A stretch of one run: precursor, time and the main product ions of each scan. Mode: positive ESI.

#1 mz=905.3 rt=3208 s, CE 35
strong (>30%): 697.2 729.2 873.2 887.2
medium (5-30%): 411.2 445.1 698.4 699.3 730.2 731.1 750.4 751.3 782.1 829.1 854.7 855.4 861.1 886.5
weak (<5%): 339.2 385.4 442.8 595.0 669.5 764.3 800.6 811.3 827.3 869.4 884.7

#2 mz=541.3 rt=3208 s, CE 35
strong (>30%): 293.2
medium (5-30%): 215.1 233.2 263.2 275.2 379.3 461.2 479.2 505.1 522.6 523.3
weak (<5%): 156.9 163.1 165.1 183.2 197.2 200.9 217.3 235.2 239.2 257.2 264.8 298.2 337.2 339.3 385.4 432.7 487.2 506.2 510.2 524.1 529.5

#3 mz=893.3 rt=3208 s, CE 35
strong (>30%): 845.4 863.3 877.3
medium (5-30%): 721.5 722.3 740.3 754.3 771.9 783.2 808.7 809.3 827.5 841.2 844.7 859.1 876.6
weak (<5%): 572.0 666.3 667.6 699.5 738.1 739.6 741.3 773.7 775.1 780.2 801.4 807.2 819.1 831.0 849.3 850.8 858.2 862.4 868.7 875.3

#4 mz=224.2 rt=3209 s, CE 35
strong (>30%): 207.0
medium (5-30%): 182.8 206.3
weak (<5%): 178.0 200.8

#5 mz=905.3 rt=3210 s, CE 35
strong (>30%): 697.2 729.2 855.2 873.2 887.2
medium (5-30%): 411.2 643.1 730.2 731.3 750.6 751.5 782.1
weak (<5%): 339.2 371.4 385.1 443.2 459.5 480.4 684.9 699.3 738.9 749.6 783.2 861.4 869.3 885.9

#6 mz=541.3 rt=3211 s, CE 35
strong (>30%): 275.2 293.1
medium (5-30%): 215.2 257.2 461.2 479.1 505.2 523.0
weak (<5%): 163.1 164.9 187.1 201.1 204.9 217.2 233.2 263.1 353.2 443.8 487.2 497.4 504.6 513.1

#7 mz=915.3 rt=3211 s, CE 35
strong (>30%): 883.3
medium (5-30%): 735.4 839.2
weak (<5%): 627.3 635.3 667.3 703.3 761.2

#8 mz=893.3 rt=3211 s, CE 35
strong (>30%): 845.3 862.8 863.5 877.4
medium (5-30%): 567.3 667.2 722.4 740.4 771.6 772.3 809.2 827.1 841.2 844.3 859.4 876.7
weak (<5%): 355.3 365.3 499.1 615.2 646.3 660.3 683.2 696.5 721.5 723.2 725.6 739.7 753.0 754.2 765.4 783.4 819.3 857.9

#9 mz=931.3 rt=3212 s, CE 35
strong (>30%): 899.3
medium (5-30%): 683.3 719.2 751.3 855.3 871.3
weak (<5%): 643.2 651.2 777.4 838.9

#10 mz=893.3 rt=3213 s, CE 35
strong (>30%): 843.2 861.2 875.2
medium (5-30%): 613.2 720.3 722.2 738.2 752.2 770.1 807.2 825.2 839.3 857.3 874.5
weak (<5%): 681.2 694.2 699.2 734.3 753.2 773.2 781.0 817.4

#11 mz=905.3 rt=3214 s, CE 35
strong (>30%): 697.1 729.1 782.2 873.1 887.1
medium (5-30%): 411.2 730.3 731.1 751.2 855.1
weak (<5%): 523.1 715.3 750.1 783.5 837.0 869.0 886.1

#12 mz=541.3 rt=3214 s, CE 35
strong (>30%): 293.2
medium (5-30%): 257.2 275.3 461.2 478.9 487.1 505.1 523.0
weak (<5%): 165.0 173.1 186.8 201.2 213.1 233.2 262.9 274.5 467.6

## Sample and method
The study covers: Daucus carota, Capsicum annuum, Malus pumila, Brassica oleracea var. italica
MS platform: LTQ-FT (Thermo Fisher Scientific)
Run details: tissue: shoot; organism: Brassica rapa var. pekinensis; isolate: KDRI2022_SE62_KP005
Dataset: LC-MS analysis of 15 vegetables and fruits
